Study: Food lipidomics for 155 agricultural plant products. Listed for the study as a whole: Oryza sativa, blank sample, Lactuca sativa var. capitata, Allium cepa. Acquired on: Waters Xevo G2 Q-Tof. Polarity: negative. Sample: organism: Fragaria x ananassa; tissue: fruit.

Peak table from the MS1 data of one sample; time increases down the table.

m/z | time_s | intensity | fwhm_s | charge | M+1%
257.820 | 652 | 1.4e2 | 1 | - | -
201.957 | 653 | 1.8e2 | 2 | - | -
133.015 | 653 | 4.1e2 | 2 | - | -
113.000 | 653 | 1.1e2 | 2 | - | -
137.034 | 654 | 2.4e2 | 2 | - | -
130.992 | 654 | 2.3e2 | 2 | - | -
144.885 | 654 | 2.3e2 | 2 | - | -
136.050 | 654 | 1.2e2 | 4 | - | -
127.053 | 654 | 1.8e2 | 1 | - | -
695.453 | 654 | 1.9e2 | 2 | - | -
136.053 | 654 | 3.9e2 | 2 | - | -
159.892 | 654 | 1.2e2 | 2 | - | -
106.038 | 655 | 1.7e2 | 2 | - | -
133.011 | 655 | 4.1e2 | 2 | - | -
219.847 | 655 | 2.4e2 | 2 | - | -
115.007 | 655 | 1.8e2 | 2 | - | -
101.933 | 656 | 1.4e2 | 4 | - | -
245.948 | 656 | 1.0e2 | 2 | - | -
123.054 | 656 | 8.5e1 | 1 | - | -
134.895 | 656 | 1.8e2 | 2 | - | -
671.471 | 656 | 2.2e2 | 2 | - | -
187.935 | 656 | 1.2e2 | 3 | - | -
318.719 | 657 | 1.4e2 | 3 | - | -
226.901 | 657 | 1.0e2 | 2 | - | -
187.942 | 657 | 3.6e2 | 2 | - | -
286.758 | 657 | 1.9e2 | 2 | - | -
136.048 | 658 | 1.3e2 | 1 | - | -
320.715 | 658 | 4.1e2 | 1 | - | -
231.934 | 658 | 1.2e2 | 2 | - | -
693.448 | 658 | 2.4e2 | 2 | - | -
121.040 | 658 | 1.3e2 | 2 | - | -
125.040 | 659 | 1.4e2 | 2 | - | -
160.841 | 659 | 1.1e2 | 2 | - | -
106.041 | 659 | 1.9e2 | 4 | - | -
142.883 | 659 | 3.4e2 | 3 | - | -
187.938 | 660 | 1.8e2 | 5 | - | -
300.208 | 660 | 1.7e2 | 2 | - | -
107.022 | 660 | 9.6e1 | 2 | - | -
324.720 | 660 | 2.3e2 | 2 | - | -
137.040 | 660 | 1.8e2 | 1 | - | -
138.023 | 660 | 1.4e2 | 4 | - | -
146.965 | 661 | 4.7e2 | 3 | - | -
320.718 | 661 | 4.6e2 | 6 | - | -
322.709 | 661 | 3.8e2 | 2 | - | -
144.882 | 661 | 3.9e2 | 3 | - | -
182.841 | 662 | 2.9e2 | 4 | - | -
219.845 | 662 | 2.1e2 | 2 | - | -
199.809 | 662 | 2.3e2 | 2 | - | -
133.016 | 662 | 3.3e2 | 4 | - | -
182.837 | 662 | 1.5e2 | 4 | - | -
288.757 | 662 | 1.2e2 | 2 | - | -
115.004 | 662 | 1.9e2 | 2 | - | -
322.713 | 663 | 3.2e2 | 1 | - | -
286.758 | 663 | 1.5e2 | 2 | - | -
300.208 | 663 | 1.6e2 | 2 | - | -
696.470 | 663 | 1.2e2 | 3 | - | -
243.908 | 663 | 1.6e2 | 2 | - | -
195.812 | 663 | 3.9e2 | 1 | - | -
159.975 | 663 | 1.6e2 | 2 | - | -
133.042 | 664 | 1.4e2 | 3 | - | -
144.881 | 665 | 2.3e2 | 2 | - | -
142.881 | 665 | 2.4e2 | 2 | - | -
136.053 | 665 | 1.4e2 | 2 | - | -
695.452 | 665 | 1.3e2 | 2 | - | -
144.884 | 666 | 2.7e2 | 2 | - | -
322.711 | 666 | 4.6e2 | 2 | - | -
133.010 | 666 | 2.1e2 | 2 | - | -
115.922 | 667 | 1.2e2 | 2 | - | -
288.757 | 667 | 1.1e2 | 4 | - | -
197.808 | 667 | 2.9e2 | 2 | - | -
124.052 | 667 | 1.5e2 | 2 | - | -
430.630 | 667 | 1.2e2 | 2 | - | -
146.967 | 667 | 2.8e2 | 4 | - | -
204.937 | 667 | 1.0e2 | 1 | - | -
162.896 | 668 | 1.9e2 | 2 | - | -
485.289 | 668 | 1.3e2 | 1 | - | -
695.477 | 668 | 3.6e2 | 2 | - | -
696.461 | 668 | 2.8e2 | 2 | - | -
142.883 | 668 | 3.1e2 | 2 | - | -
199.807 | 668 | 2.1e2 | 2 | - | -
322.723 | 669 | 2.0e2 | 2 | - | -
123.055 | 669 | 1.3e2 | 4 | - | -
136.050 | 669 | 2.2e2 | 1 | - | -
485.279 | 669 | 1.2e2 | 2 | - | -
100.937 | 669 | 4.5e2 | 2 | - | -
255.823 | 669 | 1.7e2 | 2 | - | -
185.912 | 669 | 1.4e2 | 3 | - | -
159.976 | 669 | 1.3e2 | 3 | - | -
293.175 | 670 | 2.3e2 | 3 | - | -
119.952 | 670 | 1.2e2 | 2 | - | -
106.042 | 670 | 1.1e2 | 2 | - | -
146.972 | 670 | 2.8e2 | 2 | - | -
324.712 | 670 | 2.1e2 | 4 | - | -
671.460 | 670 | 2.8e2 | 2 | - | -
101.936 | 670 | 1.3e2 | 3 | - | -
197.807 | 671 | 2.8e2 | 3 | - | -
144.881 | 672 | 4.3e2 | 7 | - | -
195.807 | 672 | 1.8e2 | 3 | - | -
344.195 | 672 | 1.4e2 | 2 | - | -
157.931 | 672 | 9.2e1 | 4 | - | -
122.037 | 673 | 2.5e2 | 3 | - | -
133.014 | 673 | 3.7e2 | 2 | - | -
121.038 | 673 | 2.1e2 | 4 | - | -
286.759 | 673 | 8.4e1 | 2 | - | -
137.032 | 673 | 2.1e2 | 2 | - | -
107.024 | 674 | 1.2e2 | 1 | - | -
129.937 | 674 | 1.0e2 | 2 | - | -
144.884 | 674 | 3.8e2 | 4 | - | -
133.011 | 674 | 2.9e2 | 2 | - | -
189.863 | 674 | 1.9e2 | 3 | - | -
137.010 | 674 | 1.9e2 | 2 | - | -
187.940 | 674 | 1.4e2 | 3 | - | -
669.451 | 675 | 1.7e2 | 6 | - | -
134.898 | 675 | 1.6e2 | 5 | - | -
164.895 | 675 | 1.5e2 | 1 | - | -
195.817 | 675 | 2.9e2 | 2 | - | -
106.042 | 675 | 2.6e2 | 1 | - | -
322.713 | 675 | 4.7e2 | 2 | - | -
318.716 | 675 | 1.6e2 | 3 | - | -
144.881 | 676 | 4.1e2 | 4 | - | -
221.845 | 676 | 3.7e2 | 3 | - | -
142.882 | 676 | 2.9e2 | 3 | - | -
146.964 | 676 | 4.0e2 | 3 | - | -
255.825 | 676 | 2.5e2 | 1 | - | -
119.949 | 676 | 1.8e2 | 2 | - | -
669.456 | 677 | 3.4e2 | 1 | - | -
159.976 | 677 | 2.3e2 | 1 | - | -
137.035 | 677 | 2.2e2 | 1 | - | -
101.934 | 677 | 1.1e2 | 3 | - | -
318.716 | 677 | 1.6e2 | 3 | - | -
219.843 | 677 | 3.4e2 | 3 | - | -
146.969 | 677 | 2.1e2 | 2 | - | -
216.877 | 678 | 1.5e2 | 1 | - | -
115.003 | 678 | 2.2e2 | 4 | - | -
101.936 | 678 | 9.2e1 | 1 | - | -
139.006 | 679 | 2.6e2 | 1 | - | -
261.888 | 679 | 2.7e2 | 1 | - | -
101.933 | 680 | 1.7e2 | 1 | - | -
116.926 | 680 | 1.3e2 | 1 | - | -
136.054 | 680 | 2.4e2 | 2 | - | -
138.017 | 681 | 1.5e2 | 3 | - | -
123.054 | 681 | 1.1e2 | 3 | - | -
221.842 | 681 | 4.0e2 | 2 | - | -
142.883 | 682 | 4.4e2 | 2 | - | -
201.956 | 682 | 1.5e2 | 3 | - | -
695.470 | 682 | 2.4e2 | 1 | - | -
144.879 | 682 | 2.1e2 | 5 | - | -
195.811 | 682 | 2.5e2 | 3 | - | -
282.916 | 682 | 2.3e2 | 2 | - | -
137.010 | 682 | 8.7e1 | 2 | - | -
324.711 | 683 | 2.8e2 | 3 | - | -
430.622 | 683 | 1.4e2 | 1 | - | -
300.205 | 683 | 1.2e2 | 2 | - | -
101.935 | 683 | 1.8e2 | 1 | - | -
671.460 | 683 | 1.6e2 | 3 | - | -
146.876 | 683 | 4.0e2 | 2 | - | -
160.891 | 683 | 1.8e2 | 1 | - | -
120.058 | 683 | 8.6e1 | 2 | - | -
219.849 | 684 | 4.2e2 | 5 | - | -
139.005 | 684 | 1.4e2 | 1 | - | -
243.949 | 685 | 1.1e2 | 3 | - | -
197.807 | 685 | 3.4e2 | 1 | - | -
182.839 | 685 | 2.5e2 | 2 | - | -
159.979 | 685 | 1.1e2 | 3 | - | -
221.847 | 685 | 1.2e2 | 3 | - | -
697.478 | 686 | 1.5e2 | 2 | - | -
127.053 | 686 | 1.8e2 | 1 | - | -
144.882 | 687 | 3.2e2 | 2 | - | -
123.057 | 687 | 1.4e2 | 3 | - | -
130.041 | 687 | 1.4e2 | 1 | - | -
696.462 | 687 | 8.6e1 | 2 | - | -
485.282 | 687 | 2.1e2 | 1 | - | -
124.054 | 687 | 1.8e2 | 1 | - | -
107.029 | 687 | 1.7e2 | 1 | - | -
979.937 | 688 | 2.1e2 | 2 | - | -
159.066 | 688 | 1.5e2 | 2 | - | -
320.715 | 688 | 4.7e2 | 3 | - | -
142.883 | 688 | 2.6e2 | 3 | - | -
187.943 | 688 | 2.2e2 | 2 | - | -
134.898 | 688 | 1.5e2 | 1 | - | -
430.632 | 688 | 1.8e2 | 2 | - | -
219.846 | 689 | 4.1e2 | 2 | - | -
144.881 | 689 | 3.2e2 | 2 | - | -
221.842 | 689 | 2.6e2 | 4 | - | -
137.034 | 689 | 2.2e2 | 3 | - | -
133.016 | 689 | 4.4e2 | 4 | - | -
146.880 | 689 | 1.3e2 | 3 | - | -
344.192 | 690 | 2.9e2 | 2 | - | -
199.805 | 690 | 1.5e2 | 1 | - | -
231.932 | 690 | 1.3e2 | 2 | - | -
159.981 | 690 | 1.0e2 | 1 | - | -
159.897 | 690 | 1.0e2 | 3 | - | -
195.804 | 690 | 2.0e2 | 2 | - | -
146.967 | 691 | 2.8e2 | 3 | - | -
697.478 | 691 | 1.2e2 | 2 | - | -
299.205 | 691 | 4.3e2 | 2 | - | -
320.720 | 691 | 4.0e2 | 4 | - | -
136.052 | 691 | 1.4e2 | 5 | - | -
120.056 | 691 | 2.8e2 | 3 | - | -
171.947 | 691 | 2.4e2 | 3 | - | -
